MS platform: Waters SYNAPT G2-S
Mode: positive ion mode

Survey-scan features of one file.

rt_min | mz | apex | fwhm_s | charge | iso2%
1.72 | 303.065 | 3.5e3 | 7 | - | -
1.72 | 242.100 | 3.0e3 | 5 | - | -
1.72 | 275.072 | 2.7e3 | 7 | - | -
1.72 | 319.098 | 2.7e3 | 5 | - | -
1.72 | 295.045 | 2.6e3 | 5 | - | -
1.72 | 419.022 | 2.5e3 | 7 | - | -
1.72 | 421.126 | 2.3e3 | 5 | - | -
1.72 | 335.092 | 2.2e3 | 13 | - | -
1.72 | 236.053 | 2.0e3 | 7 | - | -
1.72 | 245.061 | 1.9e3 | 12 | - | -
1.72 | 399.030 | 1.8e3 | 5 | - | -
1.72 | 302.121 | 1.7e3 | 5 | - | -
1.72 | 435.106 | 1.6e3 | 6 | - | -
1.72 | 260.110 | 1.6e3 | 10 | - | -
1.72 | 348.069 | 1.5e3 | 7 | - | -
1.72 | 236.112 | 1.4e3 | 24 | - | -
1.72 | 347.092 | 1.3e3 | 5 | - | -
1.72 | 407.114 | 1.3e3 | 6 | - | -
1.72 | 221.009 | 1.1e3 | 7 | - | -
1.72 | 301.053 | 9.6e2 | 7 | - | -
1.72 | 103.022 | 8.5e2 | 9 | - | -
1.72 | 263.073 | 7.6e2 | 21 | - | -
1.72 | 317.082 | 7.6e2 | 16 | - | -
1.72 | 286.089 | 7.6e2 | 8 | - | -
1.72 | 540.097 | 7.0e2 | 20 | - | -
1.72 | 284.108 | 7.0e2 | 12 | - | -
1.72 | 319.061 | 6.7e2 | 15 | - | -
1.72 | 568.997 | 5.7e2 | 6 | - | -
1.72 | 343.033 | 5.5e2 | 5 | - | -
1.74 | 243.082 | 2.5e3 | 14 | - | -
1.74 | 265.066 | 1.2e3 | 7 | - | -
1.74 | 375.943 | 1.1e3 | 7 | - | -
1.74 | 307.054 | 9.1e2 | 10 | - | -
1.74 | 285.056 | 7.7e2 | 16 | - | -
1.74 | 288.076 | 5.9e2 | 12 | - | -
1.74 | 381.028 | 5.5e2 | 11 | - | -
1.76 | 323.073 | 1.2e3 | 20 | - | -
1.76 | 272.995 | 9.2e2 | 15 | - | -
1.76 | 295.981 | 6.9e2 | 22 | - | -
1.76 | 367.107 | 6.6e2 | 21 | - | -
1.76 | 391.926 | 6.6e2 | 11 | - | -
1.76 | 289.049 | 5.9e2 | 5 | - | -
1.76 | 425.022 | 5.8e2 | 11 | - | -
1.76 | 228.980 | 5.7e2 | 8 | - | -
1.77 | 337.144 | 2.2e3 | 4 | - | -
1.77 | 403.039 | 1.1e3 | 12 | - | -
1.77 | 502.810 | 1.0e3 | 13 | - | -
1.77 | 387.052 | 9.8e2 | 20 | - | -
1.77 | 286.086 | 9.6e2 | 39 | - | -
1.77 | 347.071 | 8.9e2 | 16 | - | -
1.77 | 300.083 | 7.6e2 | 9 | - | -
1.77 | 231.082 | 5.6e2 | 9 | - | -
1.77 | 259.038 | 5.3e2 | 14 | - | -
1.79 | 308.131 | 2.7e3 | 14 | - | -
1.79 | 387.059 | 1.0e3 | 9 | - | -
1.79 | 406.924 | 9.2e2 | 9 | - | -
1.79 | 292.984 | 8.9e2 | 12 | - | -
1.79 | 274.015 | 7.7e2 | 14 | - | -
1.79 | 299.967 | 7.0e2 | 9 | - | -
1.79 | 443.026 | 6.0e2 | 9 | - | -
1.79 | 633.884 | 5.9e2 | 10 | - | -
1.79 | 272.049 | 5.8e2 | 8 | - | -
1.79 | 426.818 | 5.7e2 | 6 | - | -
1.79 | 513.922 | 3.9e2 | 9 | - | -
1.79 | 573.859 | 3.8e2 | 4 | - | -
1.81 | 372.123 | 1.9e3 | 13 | - | -
1.81 | 311.960 | 9.1e2 | 16 | - | -
1.81 | 390.952 | 8.7e2 | 31 | - | -
1.81 | 244.894 | 7.8e2 | 12 | - | -
1.81 | 522.173 | 7.3e2 | 29 | - | -
1.81 | 265.959 | 7.3e2 | 10 | - | -
1.81 | 228.081 | 6.1e2 | 17 | - | -
1.81 | 257.056 | 5.9e2 | 13 | - | -
1.81 | 370.977 | 5.6e2 | 4 | - | -
1.81 | 476.123 | 5.6e2 | 14 | - | -
1.81 | 524.790 | 5.5e2 | 5 | - | -
1.81 | 330.087 | 5.4e2 | 11 | - | -
1.81 | 535.909 | 4.4e2 | 6 | - | -
1.81 | 360.868 | 3.9e2 | 9 | - | -
1.83 | 308.961 | 1.0e3 | 8 | - | -
1.83 | 465.012 | 9.5e2 | 28 | - | -
1.83 | 363.037 | 8.5e2 | 19 | - | -
1.83 | 381.032 | 8.1e2 | 7 | - | -
1.83 | 292.936 | 6.3e2 | 7 | - | -
1.83 | 344.939 | 6.3e2 | 23 | - | -
1.83 | 248.944 | 5.5e2 | 12 | - | -
1.83 | 408.144 | 5.3e2 | 7 | - | -
1.83 | 369.920 | 5.2e2 | 5 | - | -
1.83 | 261.996 | 5.1e2 | 6 | - | -
1.83 | 277.053 | 4.8e2 | 7 | - | -
1.83 | 270.029 | 4.3e2 | 8 | - | -
1.84 | 406.936 | 2.6e3 | 21 | - | -
1.84 | 355.025 | 1.1e3 | 34 | - | -
1.84 | 319.021 | 7.6e2 | 7 | - | -
1.84 | 214.992 | 5.2e2 | 7 | - | -
1.84 | 453.895 | 5.1e2 | 6 | - | -
1.84 | 262.905 | 4.8e2 | 7 | - | -
1.84 | 229.016 | 4.6e2 | 8 | - | -
1.86 | 384.956 | 4.3e3 | 66 | - | -
1.86 | 306.081 | 1.4e3 | 7 | - | -
1.86 | 390.962 | 1.2e3 | 28 | - | -
1.86 | 272.053 | 9.0e2 | 22 | - | -
1.86 | 438.026 | 8.5e2 | 13 | - | -
1.86 | 257.063 | 7.8e2 | 11 | - | -
1.86 | 301.047 | 7.3e2 | 20 | - | -
1.86 | 348.067 | 6.7e2 | 9 | - | -
1.86 | 406.948 | 6.0e2 | 6 | - | -
1.86 | 256.888 | 5.9e2 | 11 | - | -
1.86 | 249.871 | 5.0e2 | 8 | - | -
1.86 | 244.059 | 4.9e2 | 14 | - | -
1.86 | 278.871 | 4.4e2 | 9 | - | -
1.86 | 316.904 | 4.2e2 | 6 | - | -
1.86 | 203.050 | 3.5e2 | 8 | - | -
1.88 | 365.052 | 6.4e2 | 21 | - | -
1.88 | 431.918 | 6.2e2 | 31 | - | -
1.88 | 303.102 | 4.9e2 | 7 | - | -
1.88 | 375.948 | 4.7e2 | 8 | - | -
1.88 | 246.005 | 4.5e2 | 8 | - | -
1.88 | 239.978 | 4.2e2 | 6 | - | -
1.88 | 300.954 | 4.1e2 | 7 | - | -
1.89 | 278.995 | 1.2e3 | 7 | - | -
1.89 | 283.080 | 4.9e2 | 14 | - | -
1.89 | 125.070 | 3.7e2 | 8 | - | -
1.91 | 377.031 | 2.1e3 | 39 | - | -
1.91 | 381.027 | 8.7e2 | 18 | - | -
1.91 | 200.102 | 7.4e2 | 7 | - | -
1.91 | 167.043 | 7.1e2 | 6 | - | -
1.91 | 331.096 | 6.4e2 | 15 | - | -
1.91 | 218.928 | 6.2e2 | 15 | - | -
1.91 | 241.026 | 6.1e2 | 16 | - | -
1.91 | 235.073 | 6.0e2 | 7 | - | -
1.91 | 292.938 | 5.7e2 | 9 | - | -
1.91 | 302.068 | 5.4e2 | 23 | - | -
1.91 | 205.058 | 5.3e2 | 7 | - | -
1.91 | 112.028 | 4.6e2 | 5 | - | -
1.91 | 528.990 | 4.2e2 | 9 | - | -
1.93 | 302.120 | 1.9e3 | 16 | - | -
1.93 | 335.127 | 1.6e3 | 5 | - | -
1.93 | 317.020 | 1.3e3 | 20 | - | -
1.93 | 216.098 | 1.1e3 | 8 | - | -
1.93 | 292.148 | 1.0e3 | 9 | - | -
1.93 | 276.998 | 8.6e2 | 52 | - | -
1.93 | 305.953 | 8.4e2 | 30 | - | -
1.93 | 293.022 | 7.7e2 | 7 | - | -
1.93 | 263.002 | 5.1e2 | 19 | - | -
1.95 | 249.988 | 2.2e3 | 26 | - | -
1.95 | 271.040 | 1.9e3 | 8 | - | -
1.95 | 400.038 | 1.4e3 | 30 | - | -
1.95 | 231.043 | 1.1e3 | 23 | - | -
1.95 | 219.016 | 8.9e2 | 77 | - | -
1.95 | 327.017 | 8.8e2 | 6 | - | -
1.95 | 296.013 | 5.8e2 | 8 | - | -
1.95 | 471.032 | 5.3e2 | 14 | - | -
1.96 | 272.005 | 5.5e3 | 45 | - | -
1.96 | 339.056 | 3.3e3 | 42 | - | -
1.96 | 360.123 | 3.0e3 | 15 | - | -
1.96 | 363.048 | 1.5e3 | 23 | - | -
1.96 | 287.015 | 1.5e3 | 12 | - | -
1.96 | 231.041 | 1.3e3 | 8 | - | -
1.96 | 326.070 | 7.9e2 | 38 | - | -
1.96 | 250.878 | 7.6e2 | 30 | - | -
1.96 | 520.873 | 6.6e2 | 14 | - | -
1.96 | 229.020 | 6.3e2 | 13 | - | -
1.96 | 338.041 | 6.0e2 | 32 | - | -
1.96 | 182.038 | 5.3e2 | 5 | - | -
1.98 | 273.002 | 4.6e3 | 45 | - | -
1.98 | 304.954 | 1.6e3 | 32 | - | -
1.98 | 212.033 | 1.5e3 | 40 | - | -
1.98 | 345.026 | 1.4e3 | 32 | - | -
1.98 | 385.062 | 1.1e3 | 44 | - | -
1.98 | 319.018 | 9.2e2 | 17 | - | -
1.98 | 423.045 | 8.4e2 | 14 | - | -
1.98 | 203.968 | 8.0e2 | 32 | - | -
1.98 | 199.015 | 8.0e2 | 8 | - | -
1.98 | 369.944 | 7.6e2 | 25 | - | -
1.98 | 211.915 | 6.9e2 | 51 | - | -
1.98 | 265.047 | 6.3e2 | 21 | - | -
1.98 | 348.072 | 4.9e2 | 6 | - | -
1.98 | 416.869 | 4.8e2 | 14 | - | -
1.98 | 500.194 | 4.5e2 | 5 | - | -
1.98 | 159.023 | 4.2e2 | 12 | - | -
1.98 | 205.015 | 4.2e2 | 8 | - | -
2.00 | 263.991 | 4.3e3 | 34 | - | -
2.00 | 189.033 | 1.5e3 | 28 | - | -
2.00 | 157.007 | 1.3e3 | 43 | - | -
2.00 | 317.015 | 1.2e3 | 7 | - | -
2.00 | 318.896 | 7.8e2 | 17 | - | -
2.00 | 300.957 | 6.6e2 | 15 | - | -
2.00 | 536.857 | 5.3e2 | 5 | - | -
2.00 | 361.033 | 5.0e2 | 19 | - | -
2.00 | 308.061 | 4.6e2 | 12 | - | -
2.00 | 488.927 | 4.2e2 | 8 | - | -
2.01 | 152.022 | 3.0e3 | 38 | - | -
2.01 | 354.020 | 3.0e3 | 32 | - | -
2.01 | 289.088 | 1.4e3 | 18 | - | -
2.01 | 220.917 | 1.2e3 | 63 | - | -
2.01 | 400.928 | 1.2e3 | 30 | - | -
2.01 | 240.995 | 1.2e3 | 7 | - | -
2.01 | 235.048 | 8.6e2 | 19 | - | -
2.01 | 482.181 | 8.0e2 | 18 | - | -
2.01 | 218.993 | 6.8e2 | 17 | - | -
2.01 | 208.992 | 6.6e2 | 21 | - | -
2.03 | 264.998 | 4.5e3 | 44 | - | -
2.03 | 338.147 | 2.2e3 | 11 | 1 | -
2.03 | 379.020 | 1.2e3 | 18 | - | -
2.03 | 266.998 | 1.1e3 | 12 | - | -
2.03 | 291.127 | 1.0e3 | 8 | - | -
2.03 | 217.027 | 8.0e2 | 26 | - | -
2.03 | 169.007 | 7.9e2 | 11 | - | -
2.03 | 137.017 | 7.1e2 | 26 | - | -
2.03 | 259.996 | 6.6e2 | 40 | - | -
2.03 | 303.102 | 6.1e2 | 20 | - | -
2.03 | 174.081 | 5.9e2 | 8 | - | -
2.03 | 301.956 | 5.8e2 | 31 | - | -
2.03 | 309.005 | 5.2e2 | 13 | - | -
2.03 | 377.012 | 5.1e2 | 16 | - | -
2.03 | 113.017 | 4.4e2 | 8 | - | -
2.06 | 368.979 | 5.1e3 | 46 | - | -
2.06 | 131.017 | 3.4e3 | 33 | - | -
2.06 | 186.968 | 3.4e3 | 37 | - | -
2.06 | 250.983 | 2.6e3 | 40 | - | -
2.06 | 338.142 | 2.5e3 | 13 | 1 | -
2.06 | 140.022 | 2.4e3 | 38 | - | -
2.06 | 245.980 | 1.5e3 | 34 | - | -
2.06 | 422.902 | 1.4e3 | 10 | - | -
2.06 | 247.049 | 1.1e3 | 14 | - | -
2.06 | 224.922 | 1.1e3 | 51 | - | -
2.06 | 162.044 | 9.5e2 | 10 | - | -
2.06 | 185.038 | 8.1e2 | 25 | - | -
2.06 | 215.053 | 8.1e2 | 13 | - | -
2.06 | 286.089 | 8.1e2 | 10 | - | -
2.06 | 292.988 | 7.3e2 | 10 | - | -
2.06 | 308.953 | 6.1e2 | 12 | - | -
2.06 | 405.036 | 6.0e2 | 13 | - | -
2.06 | 331.098 | 5.4e2 | 15 | - | -
2.06 | 140.986 | 4.7e2 | 12 | - | -
2.06 | 261.027 | 4.2e2 | 15 | - | -
2.06 | 294.034 | 3.9e2 | 12 | - | -
2.06 | 229.029 | 3.6e2 | 8 | - | -
2.08 | 233.098 | 5.6e3 | 10 | - | -
2.08 | 287.071 | 5.2e3 | 17 | - | -
2.08 | 212.923 | 4.0e3 | 46 | - | -
2.08 | 309.047 | 2.9e3 | 43 | - | -
2.08 | 235.039 | 2.0e3 | 38 | - | -
2.08 | 265.070 | 1.7e3 | 27 | - | -
2.08 | 284.943 | 1.4e3 | 40 | - | -
2.08 | 384.061 | 8.0e2 | 48 | - | -
2.08 | 256.971 | 7.3e2 | 27 | - | -
2.08 | 290.083 | 6.4e2 | 7 | - | -
2.08 | 385.033 | 6.1e2 | 13 | - | -
2.08 | 338.037 | 5.9e2 | 11 | - | -
2.08 | 130.028 | 5.7e2 | 6 | - | -
2.08 | 214.090 | 5.1e2 | 7 | - | -
2.08 | 210.928 | 4.7e2 | 13 | - | -
2.08 | 152.013 | 4.5e2 | 9 | - | -
2.08 | 271.972 | 4.0e2 | 9 | - | -
2.08 | 510.951 | 3.9e2 | 7 | - | -
2.08 | 194.912 | 3.6e2 | 8 | - | -
2.09 | 247.042 | 2.1e3 | 7 | - | -
2.09 | 295.009 | 1.5e3 | 34 | - | -
2.09 | 214.055 | 1.4e3 | 23 | - | -
2.09 | 308.963 | 1.1e3 | 30 | - | -
2.09 | 110.012 | 8.8e2 | 55 | - | -
2.09 | 254.982 | 7.7e2 | 11 | - | -
2.09 | 348.068 | 7.3e2 | 7 | - | -
2.09 | 200.091 | 7.0e2 | 16 | - | -
2.09 | 199.017 | 6.3e2 | 27 | - | -
2.09 | 520.876 | 6.1e2 | 12 | - | -
2.09 | 239.978 | 6.1e2 | 19 | - | -
2.09 | 208.071 | 6.0e2 | 14 | - | -
2.09 | 297.950 | 5.5e2 | 26 | - | -
2.09 | 115.050 | 4.5e2 | 15 | - | -
2.09 | 168.053 | 4.4e2 | 8 | - | -
2.09 | 199.055 | 3.5e2 | 7 | - | -
2.11 | 307.058 | 3.0e3 | 35 | - | -
2.11 | 226.961 | 1.9e3 | 55 | - | -
2.11 | 234.012 | 1.7e3 | 32 | - | -
2.11 | 423.054 | 1.3e3 | 16 | - | -
2.11 | 344.055 | 1.3e3 | 13 | - | -
2.11 | 223.092 | 1.1e3 | 6 | - | -
2.11 | 160.038 | 1.1e3 | 35 | - | -
2.11 | 369.980 | 9.7e2 | 40 | - | -
2.11 | 201.991 | 6.7e2 | 15 | - | -
2.11 | 463.064 | 6.3e2 | 20 | - | -
2.11 | 263.019 | 6.3e2 | 11 | - | -
2.11 | 214.999 | 6.1e2 | 20 | - | -
2.11 | 112.028 | 6.0e2 | 11 | - | -
2.11 | 144.958 | 5.9e2 | 15 | - | -
2.11 | 107.007 | 5.8e2 | 8 | - | -
2.11 | 268.068 | 5.5e2 | 23 | - | -
2.11 | 156.957 | 4.6e2 | 45 | - | -
2.11 | 216.974 | 3.6e2 | 10 | - | -
2.13 | 236.923 | 1.8e3 | 38 | - | -
2.13 | 242.933 | 1.6e3 | 36 | - | -
2.13 | 278.995 | 1.6e3 | 9 | - | -
2.13 | 194.962 | 9.1e2 | 43 | - | -
2.13 | 185.959 | 5.5e2 | 16 | - | -
2.13 | 269.060 | 5.4e2 | 23 | - | -
2.13 | 438.878 | 4.5e2 | 12 | - | -
2.13 | 343.041 | 4.4e2 | 7 | - | -
2.15 | 240.954 | 1.9e3 | 19 | - | -
2.15 | 174.967 | 1.7e3 | 35 | - | -
2.15 | 204.977 | 1.4e3 | 35 | - | -
2.15 | 191.039 | 1.2e3 | 22 | - | -
2.15 | 214.000 | 9.7e2 | 16 | - | -
2.15 | 173.960 | 9.2e2 | 34 | - | -
2.15 | 173.026 | 9.0e2 | 46 | - | -
2.15 | 139.033 | 7.4e2 | 7 | - | -
2.15 | 304.939 | 4.8e2 | 10 | - | -
2.16 | 211.081 | 3.5e3 | 6 | - | -
2.16 | 363.044 | 1.4e3 | 10 | - | -
2.16 | 174.076 | 1.3e3 | 19 | - | -
2.16 | 422.056 | 1.3e3 | 45 | - | -
2.16 | 370.976 | 9.3e2 | 11 | - | -
2.16 | 274.007 | 8.9e2 | 10 | - | -
2.16 | 406.943 | 8.5e2 | 5 | - | -
2.16 | 132.025 | 7.5e2 | 20 | - | -
2.16 | 323.068 | 7.2e2 | 10 | - | -
2.16 | 318.893 | 5.7e2 | 10 | - | -
2.16 | 285.038 | 5.2e2 | 10 | - | -
2.16 | 403.033 | 4.9e2 | 9 | - | -
2.16 | 137.008 | 4.9e2 | 16 | - | -
2.16 | 211.985 | 4.2e2 | 8 | - | -
2.16 | 143.969 | 4.1e2 | 11 | - | -
2.18 | 233.049 | 4.3e3 | 40 | 1 | -
2.18 | 279.037 | 2.9e3 | 43 | - | -
2.18 | 158.996 | 2.2e3 | 46 | - | -
2.18 | 317.020 | 1.4e3 | 16 | - | -
2.18 | 266.998 | 1.2e3 | 18 | - | -
2.18 | 214.994 | 1.1e3 | 9 | - | -
2.18 | 422.049 | 1.0e3 | 15 | - | -
2.18 | 104.012 | 9.5e2 | 54 | - | -
2.18 | 479.042 | 9.3e2 | 34 | - | -
2.18 | 558.964 | 7.7e2 | 24 | - | -
2.18 | 161.529 | 7.2e2 | 40 | - | -
2.18 | 203.964 | 7.0e2 | 9 | - | -
2.18 | 159.049 | 6.7e2 | 15 | - | -
2.18 | 240.996 | 6.4e2 | 6 | - | -
2.18 | 228.005 | 6.3e2 | 17 | - | -
2.18 | 224.981 | 5.9e2 | 12 | - | -
2.18 | 234.085 | 5.4e2 | 13 | - | -
2.18 | 326.075 | 5.2e2 | 8 | - | -
2.18 | 124.027 | 4.6e2 | 7 | - | -
2.18 | 243.952 | 3.7e2 | 8 | - | -
2.20 | 438.036 | 2.2e3 | 35 | - | -
2.20 | 379.027 | 1.7e3 | 31 | - | -
2.20 | 182.963 | 1.2e3 | 21 | - | -
2.20 | 339.045 | 1.0e3 | 16 | - | -
2.20 | 246.004 | 8.2e2 | 43 | - | -
2.20 | 306.950 | 8.1e2 | 32 | - | -
2.20 | 259.036 | 7.9e2 | 25 | - | -
2.20 | 504.900 | 7.3e2 | 16 | - | -
2.20 | 229.027 | 6.4e2 | 7 | - | -
2.20 | 301.955 | 5.6e2 | 23 | - | -
2.20 | 248.984 | 4.6e2 | 10 | - | -
2.20 | 187.977 | 4.3e2 | 8 | - | -
2.21 | 249.026 | 2.6e3 | 47 | - | -
2.21 | 210.984 | 1.9e3 | 49 | - | -
2.21 | 182.971 | 1.3e3 | 14 | - | -
2.21 | 245.048 | 1.0e3 | 38 | - | -
2.21 | 406.924 | 9.6e2 | 18 | - | -
2.21 | 171.034 | 8.0e2 | 9 | - | -
2.21 | 196.056 | 7.8e2 | 50 | - | -
2.21 | 169.009 | 7.2e2 | 8 | - | -
2.21 | 296.013 | 5.9e2 | 8 | - | -
2.21 | 260.032 | 5.4e2 | 31 | - | -
2.21 | 292.936 | 5.1e2 | 12 | - | -
2.21 | 175.017 | 4.4e2 | 14 | - | -
2.23 | 259.077 | 3.6e3 | 17 | - | -
2.23 | 281.046 | 1.5e3 | 10 | - | -
2.23 | 247.036 | 1.0e3 | 16 | - | -
2.23 | 271.076 | 8.8e2 | 43 | - | -
2.23 | 201.033 | 7.5e2 | 59 | - | -
2.23 | 235.077 | 5.4e2 | 10 | - | -
2.23 | 340.059 | 3.9e2 | 8 | - | -
2.25 | 272.040 | 1.6e3 | 14 | - | -
2.25 | 249.022 | 1.3e3 | 8 | - | -
2.25 | 307.092 | 1.3e3 | 8 | - | -
2.25 | 306.081 | 1.1e3 | 9 | - | -
2.25 | 213.999 | 8.4e2 | 11 | - | -
2.25 | 423.051 | 8.3e2 | 14 | - | -
2.25 | 177.042 | 7.0e2 | 19 | - | -
2.25 | 196.928 | 6.1e2 | 25 | - | -
2.25 | 352.042 | 5.9e2 | 18 | - | -
2.25 | 536.851 | 5.5e2 | 17 | - | -
2.25 | 348.071 | 5.1e2 | 5 | - | -
2.25 | 275.019 | 4.9e2 | 5 | - | -
2.25 | 113.017 | 4.1e2 | 11 | - | -
2.27 | 242.100 | 2.1e3 | 14 | - | -
2.27 | 122.012 | 1.4e3 | 35 | - | -
2.27 | 152.056 | 1.1e3 | 8 | - | -
2.27 | 159.023 | 1.1e3 | 33 | - | -
2.27 | 366.994 | 9.7e2 | 8 | - | -
2.27 | 249.062 | 9.4e2 | 13 | - | -
2.27 | 359.035 | 8.2e2 | 8 | - | -
2.27 | 127.024 | 6.6e2 | 37 | - | -
2.27 | 125.070 | 6.3e2 | 14 | - | -
2.28 | 218.112 | 3.4e3 | 11 | - | -
2.28 | 157.016 | 2.0e3 | 12 | - | -
2.28 | 270.963 | 1.5e3 | 10 | - | -
